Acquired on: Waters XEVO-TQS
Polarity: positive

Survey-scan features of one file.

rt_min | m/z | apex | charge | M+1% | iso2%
8.19 | 95.132 | 3.8e6 | - | - | -
8.20 | 553.282 | 5.2e6 | - | - | -
8.20 | 55.809 | 4.9e6 | - | - | -
8.20 | 119.276 | 4.8e6 | - | - | -
8.20 | 95.324 | 4.0e6 | - | - | -
8.20 | 99.167 | 3.7e6 | - | - | -
8.22 | 139.385 | 5.0e6 | - | - | -
8.22 | 179.090 | 4.5e6 | - | - | -
8.22 | 718.204 | 4.1e6 | - | - | -
8.22 | 616.986 | 4.0e6 | - | - | -
8.24 | 83.284 | 5.0e6 | - | - | -
8.24 | 642.723 | 4.9e6 | - | - | -
8.24 | 638.753 | 4.7e6 | - | - | -
8.24 | 219.241 | 4.2e6 | - | - | -
8.24 | 638.881 | 4.0e6 | - | - | -
8.24 | 112.168 | 4.0e6 | - | - | -
8.24 | 778.704 | 3.6e6 | - | - | -
8.25 | 680.688 | 5.0e6 | - | - | -
8.25 | 643.747 | 4.6e6 | - | - | -
8.25 | 177.297 | 4.4e6 | - | - | -
8.25 | 644.003 | 3.8e6 | - | - | -
8.27 | 108.837 | 5.2e6 | - | - | -
8.27 | 621.147 | 4.9e6 | - | - | -
8.27 | 553.347 | 4.8e6 | - | - | -
8.27 | 643.683 | 4.4e6 | - | - | -
8.27 | 705.784 | 3.7e6 | - | - | -
8.27 | 644.067 | 3.6e6 | - | - | -
8.29 | 621.019 | 4.8e6 | - | - | -
8.29 | 70.923 | 4.2e6 | - | - | -
8.29 | 629.854 | 4.1e6 | - | - | -
8.29 | 70.859 | 4.0e6 | - | - | -
8.29 | 219.113 | 3.5e6 | - | - | -
8.30 | 69.002 | 5.2e6 | - | - | -
8.30 | 680.624 | 4.9e6 | - | - | -
8.30 | 69.258 | 4.8e6 | - | - | -
8.30 | 177.169 | 4.7e6 | - | - | -
8.30 | 643.555 | 4.7e6 | - | - | -
8.32 | 643.619 | 4.8e6 | - | - | -
8.34 | 644.323 | 4.6e6 | - | - | -
8.34 | 56.193 | 4.4e6 | - | - | -
8.34 | 81.107 | 4.4e6 | - | - | -
8.34 | 55.745 | 4.2e6 | - | - | -
8.34 | 144.957 | 4.0e6 | - | - | -
8.34 | 68.618 | 3.8e6 | - | - | -
8.35 | 145.085 | 5.1e6 | - | - | -
8.35 | 553.539 | 5.0e6 | - | - | -
8.35 | 118.764 | 4.0e6 | - | - | -
8.35 | 147.134 | 3.9e6 | - | - | -
8.35 | 132.661 | 3.9e6 | - | - | -
8.35 | 414.859 | 3.9e6 | - | - | -
8.35 | 95.004 | 3.9e6 | - | - | -
8.37 | 644.451 | 4.1e6 | - | - | -
8.37 | 393.665 | 3.9e6 | - | - | -
8.39 | 678.703 | 4.8e6 | - | - | -
8.39 | 146.942 | 3.6e6 | - | - | -
8.40 | 97.182 | 4.8e6 | - | - | -
8.40 | 148.543 | 3.7e6 | - | - | -
8.42 | 70.731 | 5.1e6 | - | - | -
8.44 | 56.257 | 4.6e6 | - | - | -
8.44 | 151.233 | 3.8e6 | - | - | -
8.45 | 96.989 | 4.9e6 | - | - | -
8.45 | 718.652 | 4.5e6 | - | - | -
8.45 | 294.994 | 4.3e6 | - | - | -
8.47 | 145.149 | 4.7e6 | - | - | -
8.49 | 94.812 | 4.1e6 | - | - | -
8.49 | 139.449 | 4.0e6 | - | - | -
8.50 | 145.021 | 5.1e6 | - | - | -
8.50 | 293.137 | 4.8e6 | - | - | -
8.50 | 778.127 | 4.7e6 | - | - | -
8.50 | 96.797 | 4.4e6 | - | - | -
8.50 | 70.859 | 3.9e6 | - | - | -
8.52 | 295.250 | 5.2e6 | - | - | -
8.52 | 415.563 | 5.0e6 | - | - | -
8.52 | 214.887 | 4.4e6 | - | - | -
8.52 | 586.319 | 4.3e6 | - | - | -
8.52 | 586.383 | 4.0e6 | - | - | -
8.54 | 616.922 | 5.1e6 | - | - | -
8.54 | 167.115 | 5.0e6 | - | - | -
8.54 | 179.090 | 4.9e6 | - | - | -
8.54 | 111.719 | 4.7e6 | - | - | -
8.54 | 718.204 | 4.5e6 | - | - | -
8.56 | 95.324 | 5.2e6 | - | - | -
8.56 | 617.434 | 4.5e6 | - | - | -
8.56 | 214.759 | 4.4e6 | - | - | -
8.59 | 95.260 | 5.0e6 | - | - | -
8.61 | 512.179 | 5.1e6 | - | - | -
8.61 | 586.255 | 4.6e6 | - | - | -
8.61 | 120.941 | 4.4e6 | - | - | -
8.62 | 214.695 | 5.1e6 | - | - | -
8.62 | 279.754 | 4.7e6 | - | - | -
8.64 | 56.065 | 5.3e6 | - | - | -
8.64 | 132.789 | 5.2e6 | - | - | -
8.66 | 512.307 | 5.0e6 | - | - | -
8.66 | 512.563 | 4.8e6 | - | - | -
8.67 | 384.701 | 5.1e6 | - | - | -
8.69 | 718.332 | 5.0e6 | - | - | -
8.71 | 542.719 | 5.1e6 | - | - | -
8.71 | 68.682 | 4.7e6 | - | - | -
8.72 | 778.640 | 5.2e6 | - | - | -
8.74 | 80.786 | 4.9e6 | - | - | -
8.74 | 295.314 | 4.8e6 | - | - | -
8.76 | 541.950 | 5.3e6 | - | - | -
8.76 | 629.854 | 5.2e6 | - | - | -
8.76 | 123.247 | 5.1e6 | - | - | -
8.77 | 586.319 | 5.0e6 | - | - | -
8.79 | 718.588 | 4.9e6 | - | - | -
8.86 | 56.065 | 5.2e6 | - | - | -
8.87 | 122.735 | 4.8e6 | - | - | -
9.89 | 294.802 | 5.1e6 | - | - | -
